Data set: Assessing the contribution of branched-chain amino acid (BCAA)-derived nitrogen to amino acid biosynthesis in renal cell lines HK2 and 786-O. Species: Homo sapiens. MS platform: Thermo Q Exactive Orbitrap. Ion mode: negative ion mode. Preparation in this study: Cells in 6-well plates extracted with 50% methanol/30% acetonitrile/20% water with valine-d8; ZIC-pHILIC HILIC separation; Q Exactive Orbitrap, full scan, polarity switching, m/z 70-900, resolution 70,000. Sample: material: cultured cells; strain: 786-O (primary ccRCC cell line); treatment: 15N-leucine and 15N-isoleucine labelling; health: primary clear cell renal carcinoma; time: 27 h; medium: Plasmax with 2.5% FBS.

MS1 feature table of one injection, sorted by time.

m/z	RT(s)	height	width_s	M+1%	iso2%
142.050	643	1.1e5	74	-	-
223.133	643	9.8e4	15	-	-
114.056	644	3.3e5	63	-	-
208.020	644	2.2e5	24	-	-
302.098	644	1.3e5	8	-	-
543.113	644	8.4e4	13	-	-
209.017	644	7.4e4	10	-	-
465.989	644	6.8e4	9	-	-
383.083	645	4.4e5	11	-	-
127.897	645	3.7e5	13	-	-
361.101	645	1.9e5	9	-	-
205.831	645	1.6e5	42	-	-
94.993	645	1.5e5	20	-	-
405.064	645	1.3e5	10	-	-
243.061	645	1.3e5	10	-	-
262.069	645	9.0e4	8	-	-
574.098	645	8.0e4	8	-	-
451.086	645	7.8e4	10	-	-
184.061	645	7.2e4	20	-	-
103.999	646	7.0e5	24	-	-
105.936	646	6.3e5	5	-	-
125.900	646	6.0e5	10	-	-
236.030	646	4.5e5	13	-	-
121.040	646	4.2e5	10	-	-
397.987	646	3.7e5	15	-	-
321.007	646	3.2e5	12	30	-
388.013	646	3.2e5	12	-	-
212.834	646	2.3e5	53	-	-
225.098	646	1.5e5	12	-	-
384.080	646	1.4e5	5	-	-
398.985	646	1.2e5	15	-	-
216.830	646	1.1e5	24	-	-
529.077	646	1.0e5	5	-	-
117.055	646	9.3e4	8	-	-
166.022	646	8.9e4	78	-	-
329.123	646	8.5e4	9	-	-
429.103	646	7.0e4	6	-	-
129.092	648	5.4e5	68	-	-
471.104	648	2.0e5	11	-	-
219.170	648	1.9e5	11	-	-
99.045	648	1.3e5	101	-	-
100.040	648	1.3e5	25	-	-
214.037	648	1.2e5	5	-	-
133.014	648	1.2e5	14	-	-
318.021	648	9.5e4	5	-	-
173.045	648	9.1e4	28	-	-
244.118	648	9.0e4	9	-	-
157.050	648	8.9e4	84	-	-
134.961	648	8.3e4	5	-	-
116.071	648	8.2e4	49	-	-
245.102	648	7.7e4	9	-	-
240.044	648	6.8e4	8	-	-
78.957	648	6.5e4	8	-	-
121.065	648	6.4e4	84	-	-
231.023	649	1.2e5	6	-	-
219.163	649	1.0e5	10	-	-
562.033	649	8.1e4	9	-	-
140.011	649	6.5e4	6	-	-
118.051	649	6.0e4	13	-	-
411.089	650	1.1e5	8	-	-
273.991	650	6.4e4	11	-	-
116.934	650	6.2e4	72	-	-
189.040	650	5.2e4	14	-	-
301.064	651	3.8e5	16	-	-
144.975	651	3.2e5	24	-	-
302.061	651	2.5e5	15	-	-
134.061	651	1.9e5	100	-	-
126.905	651	9.8e4	5	-	-
167.057	651	8.7e4	13	-	-
172.142	651	6.9e4	10	-	-
126.030	651	5.5e4	9	-	-
369.067	653	1.2e5	9	-	-
134.894	653	1.1e5	8	-	-
221.149	653	1.1e5	11	-	-
208.934	653	1.1e5	6	-	-
175.060	653	1.0e5	32	-	-
234.157	653	1.0e5	46	-	-
149.060	653	7.7e4	8	-	-
86.024	653	7.5e4	10	-	-
88.004	653	5.2e4	9	-	-
132.867	654	8.9e4	6	-	-
187.060	654	7.1e4	40	-	-
207.829	654	6.3e4	24	-	-
141.923	654	6.2e4	27	-	-
132.072	654	5.5e4	13	-	-
133.086	654	5.4e4	43	-	-
188.984	654	5.2e4	10	-	-
130.050	655	7.7e5	10	6	-
114.019	655	6.8e5	14	4	-
131.048	655	1.7e5	11	-	-
194.004	655	1.6e5	18	-	-
227.201	655	7.5e4	48	-	-
484.074	655	5.0e4	9	-	-
284.267	655	4.9e4	8	-	-
479.062	655	4.9e4	9	-	-
173.081	655	4.7e4	8	-	-
265.067	655	4.7e4	6	-	-
303.058	655	4.6e4	11	-	-
105.936	657	6.7e5	10	-	-
89.037	657	6.5e5	11	4	12
